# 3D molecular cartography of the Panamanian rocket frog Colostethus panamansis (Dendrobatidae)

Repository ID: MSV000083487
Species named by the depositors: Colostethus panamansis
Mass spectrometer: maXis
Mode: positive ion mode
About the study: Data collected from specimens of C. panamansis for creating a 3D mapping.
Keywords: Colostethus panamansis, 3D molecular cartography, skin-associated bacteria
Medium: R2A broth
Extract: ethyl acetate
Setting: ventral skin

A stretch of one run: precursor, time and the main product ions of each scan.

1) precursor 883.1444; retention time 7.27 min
strong (>30%): 461.0372 559.0144
medium (5-30%): 479.0535 347.0987 363.0678 785.1534 623.0908 540.9980 261.0366 463.0379 767.1305 462.0426 476.0116 378.0277 445.0752 423.0945 487.1673 364.0666 401.0060
weak (<5%): 461.1168 348.1045 801.1029 366.0964 382.0181 589.1059 326.1125 641.1043 800.1323 577.0289 233.9730 470.0229 402.0070 98.0266 145.0530 649.2199 332.9635

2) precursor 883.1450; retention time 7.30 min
strong (>30%): 559.0178 785.1389 461.0402 261.0413 786.1513
medium (5-30%): 347.0960 541.0073 479.0445 325.1211 623.0701 560.0300 363.0664 445.0808 412.0455 593.0339 348.0886 561.0121 787.1500 624.0821 800.1230 543.1092 623.5858 800.1776 767.1191 476.0141 622.0258 145.0530 480.0442 487.2006 315.0516 677.7042 207.0079 506.1432 702.1456 585.1442 225.0228

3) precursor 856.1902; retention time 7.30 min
strong (>30%): 261.0367 347.0959 445.0757 325.1142 163.0609
medium (5-30%): 423.0892 145.0514 326.1203 348.1038 446.0666 262.0443 487.1669 447.0785 488.1682 336.9051 747.1948 416.8804
weak (<5%): 649.1992 747.1389 769.2104 349.0971 164.0592 225.0142 279.0488 769.1843 373.0240 425.0994 271.0850 127.0391 418.8369 325.1677 671.2114 181.0712 254.0691 424.0872 480.9571

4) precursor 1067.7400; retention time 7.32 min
strong (>30%): 325.1140 261.0376 423.0920 445.0731 487.1678 747.1982
medium (5-30%): 867.1544 649.2232 347.0934 845.1701 769.1710 326.1201 163.0605 868.1672 424.1030 262.0349 585.1440 446.0707 488.1674 650.2280 521.0690 225.0144 263.0421 145.0496 327.1145
weak (<5%): 748.1961 451.1534 869.1744 846.1725 740.9762 545.0462 651.2371 98.9881 289.0980 973.3159 812.2560

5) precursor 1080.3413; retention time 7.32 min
strong (>30%): 325.1138 261.0378 487.1677
medium (5-30%): 423.0902 445.0717 649.2150 488.1744 326.1196 800.1159 163.0579 327.1147 145.0515 521.0620 573.9811 347.0984 747.1986 262.0419 898.0727 574.9808 811.2724 461.0388 867.1525 289.0917 769.1609
weak (<5%): 225.0125 884.1381 476.0032 899.1023 883.1252 127.0394 506.1480 802.1266 638.0474 650.2111 411.9155 164.0644

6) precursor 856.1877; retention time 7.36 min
strong (>30%): 325.1131 347.0977 261.0372 445.0758 423.0921
medium (5-30%): 163.0591 145.0473 487.1635 348.0992 326.1175 416.8678 262.0461 289.0820 98.9845 327.1149 585.1290 446.0704 349.0954 225.0170 770.1699 769.1923
weak (<5%): 707.0605 263.0587 279.0570 649.2227 424.1058 498.1545 650.2292 521.0706 543.0452 347.0218 443.0175 651.2204 432.1374 225.1057 238.8435

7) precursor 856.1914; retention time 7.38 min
strong (>30%): 325.1141 347.0938 261.0361 445.0699
medium (5-30%): 423.0952 163.0602 225.0147 145.0467 487.1594 521.0704 416.8839 545.0244 348.0931 98.9836 262.0358 747.2001 424.0967 446.0633 649.2336 740.9980 769.1714 543.0359 447.0743 488.1818 748.2181
weak (<5%): 100.9861 430.7244 382.9747 387.0780 845.1563 143.1203 289.0966 171.1129 650.2085 547.1521 468.4455

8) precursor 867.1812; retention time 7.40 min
strong (>30%): 347.0953
medium (5-30%): 445.0731 348.0980 325.1137 163.0611 145.0497 261.0345
weak (<5%): 461.0409 446.0680 344.0872 225.0162 785.1349 506.1353 559.0197 479.0431

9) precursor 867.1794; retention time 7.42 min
strong (>30%): 347.0947
medium (5-30%): 445.0732 325.1135 261.0388 348.0971 145.0482 344.0860 163.0595
weak (<5%): 446.0745 349.1031 785.1406 506.1384 461.0391 98.9814

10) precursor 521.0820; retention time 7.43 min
strong (>30%): 98.9841 145.0494 225.0140
medium (5-30%): 97.0301 261.0435 127.0388 313.9514 275.9904 229.9301 163.0573 197.9660 211.9141 254.9898 210.9914 116.9998 288.0008 335.0080 197.1315 157.9679 197.0670 261.0164 241.9212 175.1135 239.9493 437.0947 244.0253 187.9746 209.9304 262.0363 205.0934 379.0247
weak (<5%): 222.9815 248.0884 461.0373 325.1113 280.9344

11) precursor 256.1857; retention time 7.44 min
strong (>30%): 169.1351 197.1273 256.1817
medium (5-30%): 152.1070 195.1159 98.0631 198.1324 124.0733 135.0659 109.0745 189.8721 181.0986 113.1141 137.0633 185.0932 240.0875 128.0890 167.1117 109.1012 113.0707 152.1359 239.1581 211.1520 199.0120 155.0811 167.1371 167.0885
weak (<5%): 196.9963 196.1421

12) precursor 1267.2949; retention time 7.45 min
strong (>30%): 325.1120 261.0370 423.0904 487.1633
medium (5-30%): 747.2025 649.2194 326.1154 163.0606 424.0948 521.0656 748.1951 488.1721 845.1841 585.1443 262.0394 650.2235
weak (<5%): 225.0181 145.0466 451.1442 327.1223 387.0659 289.0865 811.2698 343.1186 586.1368 425.0908 846.2009 1169.2823 263.0403 98.9854

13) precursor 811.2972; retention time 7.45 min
strong (>30%): 145.0484 163.0597 325.1157
medium (5-30%): 289.0915 127.0423 164.0645 329.1793 404.1285 596.6682 378.0096 477.0100 677.6856 516.6538 597.1954 327.1810 97.0285 169.1299 227.0692 622.0231 146.0594 550.0917
weak (<5%): 347.0918

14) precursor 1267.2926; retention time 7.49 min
strong (>30%): 325.1131 423.0913 261.0359 487.1665
medium (5-30%): 747.1897 649.2198 488.1725 748.2008 845.1768 326.1187 521.0685 163.0590 145.0489 98.9827 225.0148 585.1465 424.0986 549.1082 289.0886
weak (<5%): 586.1361 425.0891 650.2054 262.0370 846.1732 347.0953 812.2820 279.0453 522.0607 567.1155 893.0157 263.0408

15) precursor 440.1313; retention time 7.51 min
strong (>30%): 145.0513 98.9843 127.0399
medium (5-30%): 261.0359 97.0294 163.0623 316.9939 263.0610 191.0396 225.0178 249.1093 189.0857 162.0773 214.9640 144.0649 116.9906 115.0371 344.0788 298.9857 178.0300 109.0298 153.1071 202.9832 224.1388 99.9823 180.0894 325.1126 183.0357 286.1350 99.0195 264.0623 181.1378 361.9303 196.9473 152.1300 342.1440

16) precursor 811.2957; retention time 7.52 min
strong (>30%): 145.0505 163.0581 325.1147 127.0355
medium (5-30%): 326.1137 596.6744 677.7439 164.0615 347.0911 331.0854 476.0039 128.0944 182.0893 232.0983 275.9868 98.0362 509.1555 109.0284 472.8847 289.0981 543.6833 217.0633 181.1279 540.0710 785.1207 525.1183 201.1010 402.0261
weak (<5%): 483.0405

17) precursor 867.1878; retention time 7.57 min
strong (>30%): 347.0955
medium (5-30%): 445.0705 348.0972 163.0585 325.1127 145.0509 261.0400
weak (<5%): 446.0840 225.0172 447.0735 349.1002 344.0740 289.0901 347.0284 406.4194 327.1250 326.1195

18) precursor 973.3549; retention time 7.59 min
strong (>30%): 163.0598 325.1153 145.0472
medium (5-30%): 181.0705 127.0375 289.0844 326.1179 529.2114 452.0116 591.0046 173.0237 347.0741 621.6298 531.9667 187.1098 262.0338 623.0940 166.0813 487.1834 517.9519 796.1051 883.1167 468.0563 530.9248
weak (<5%): 204.0946 562.0054

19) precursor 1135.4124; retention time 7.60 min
strong (>30%): 325.1134 163.0596 145.0490
medium (5-30%): 289.0842 326.1168 487.1680 347.0942 181.0728 445.0645 261.0358
weak (<5%): 423.0914 649.2227 307.0887 129.0580 586.6696 1011.1617 164.0580 279.0408 127.0382 190.8180 348.1029 327.1199 515.1461 747.1959 363.0714 884.0950 954.0320 811.2481

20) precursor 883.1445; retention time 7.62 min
strong (>30%): 461.0389 785.1473
medium (5-30%): 462.0371 559.0135 261.0380 325.1206 225.0167 479.0533 145.0491 347.0995 515.6545 112.0537 463.1900 471.0531 327.1005 445.0824 463.0601 451.5249 319.3266 540.9954 467.1289 371.2047 319.0246 609.0889 464.1277 247.1226 433.0254 509.2260 397.1265 535.1899 155.0813 346.0743 264.1359 384.8885 162.9873 461.5276

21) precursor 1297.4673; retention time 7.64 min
strong (>30%): 325.1122
medium (5-30%): 163.0609 326.1207 487.1682 145.0477 649.2155 289.0956
weak (<5%): 127.0335 261.0421 451.1509 488.1522 445.0800 487.1102 271.0736 489.1978 164.0588 302.1770 489.1748 213.0972 253.0814 325.2035 347.0907 924.5147 327.1103 572.1506 635.3228 311.1803 630.5824 343.1217 811.2778 577.1899 199.0726 727.2405 650.2148 358.0757

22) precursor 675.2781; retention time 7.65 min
strong (>30%): 596.1749 163.0584 325.1092 145.0467 506.1254 596.6699
medium (5-30%): 425.1189 185.0431 423.0938 587.1666 434.1209 353.0920 378.0151 335.0810 347.0865 272.0511 515.1378 559.0021 426.1114 452.5334 464.1490 497.1341 578.1782 348.1118 477.0022 225.0255 623.0891 451.1473 527.1376 256.1804 511.4997 617.6551 540.0640 253.0649 357.0515 345.0625

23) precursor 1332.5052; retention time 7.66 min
strong (>30%): 325.1149 487.1708
medium (5-30%): 163.0604 811.2794 326.1201 488.1714
weak (<5%): 649.2775 181.0701 1325.9454 155.9898 195.9855 1099.7921 649.2120 225.0145 289.0925 856.0817 320.0833 685.1362 803.0852 327.1157 812.2950 813.3057 145.0470 325.2198 423.0969 650.2300 1192.3253 620.1125 152.0518 973.3225 1175.3799 343.1278 507.1480 702.1031 756.1296

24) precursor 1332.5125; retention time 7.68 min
strong (>30%): 325.1133 487.1629
medium (5-30%): 326.1160 649.2257 163.0580 145.0468 289.0945 488.1627
weak (<5%): 164.0673 811.2601 327.1442 445.0751 485.1785 650.2233 326.0862 860.1228 973.3484 1280.8503 451.1490 464.2090 325.0284 127.0323 330.1836 762.3322 347.1909

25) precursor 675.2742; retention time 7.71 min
strong (>30%): 325.1091 163.0587 145.0495 596.1622 515.1414 335.0948 434.1230 425.1044
medium (5-30%): 597.1730 344.0945 263.0560 487.1775 353.0855 326.1247 587.1634 596.6824 461.0341 587.6630 378.0119 537.2217 588.1774 248.0746 562.2399 383.0378 394.0361 409.0005 462.0443 525.1151 354.0906 506.1723 467.1279 344.0339 353.9232 347.0995 301.0306 378.8993

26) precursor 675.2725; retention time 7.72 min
strong (>30%): 325.1137 596.1754 145.0510 344.0851 335.0924 180.0892 347.0959
medium (5-30%): 163.0597 97.0298 423.0851 587.6706 185.0427 425.1238 587.1573 597.1690 416.1102 353.0868 434.1332 256.1722 275.0694 326.1147 617.1718 672.2338 506.1544 103.0433 326.9508 617.6837 585.1415 479.0639 374.1054 559.0056 510.1364 263.0582 181.0684 215.9737 272.0677

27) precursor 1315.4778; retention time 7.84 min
strong (>30%): 325.1129 487.1670
medium (5-30%): 649.2170 326.1184 163.0595 127.0400 289.0945 145.0473 488.1599 218.0603 259.0755
weak (<5%): 679.2131 855.3591 319.1678 445.0612 329.1822 650.2444 925.2438 617.0253 503.1395 973.3216 164.0658 364.0648 1004.0721 1024.6052

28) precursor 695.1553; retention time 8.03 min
strong (>30%): 348.0691 136.0613
medium (5-30%): 622.0335 349.0774 137.0632 277.0931 378.0309 213.0862 623.0487 127.0369
weak (<5%): 438.0479 275.9945 145.0474 220.9703 317.0958 671.6015 287.9866 125.9031 604.1975 235.0807 370.0700 621.9268 497.2197 335.0019 288.9233 462.1543 501.9957 410.8690 379.0351

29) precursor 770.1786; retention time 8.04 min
strong (>30%): 348.0698 136.0613
medium (5-30%): 137.0633 349.0714
weak (<5%): 121.1531 350.0972 433.0217 205.0634 352.0422 376.2156 136.0311 204.2326 353.0892

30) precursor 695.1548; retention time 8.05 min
strong (>30%): 348.0699 136.0613
medium (5-30%): 622.0336 349.0717 137.0654
weak (<5%): 350.0843 275.9839
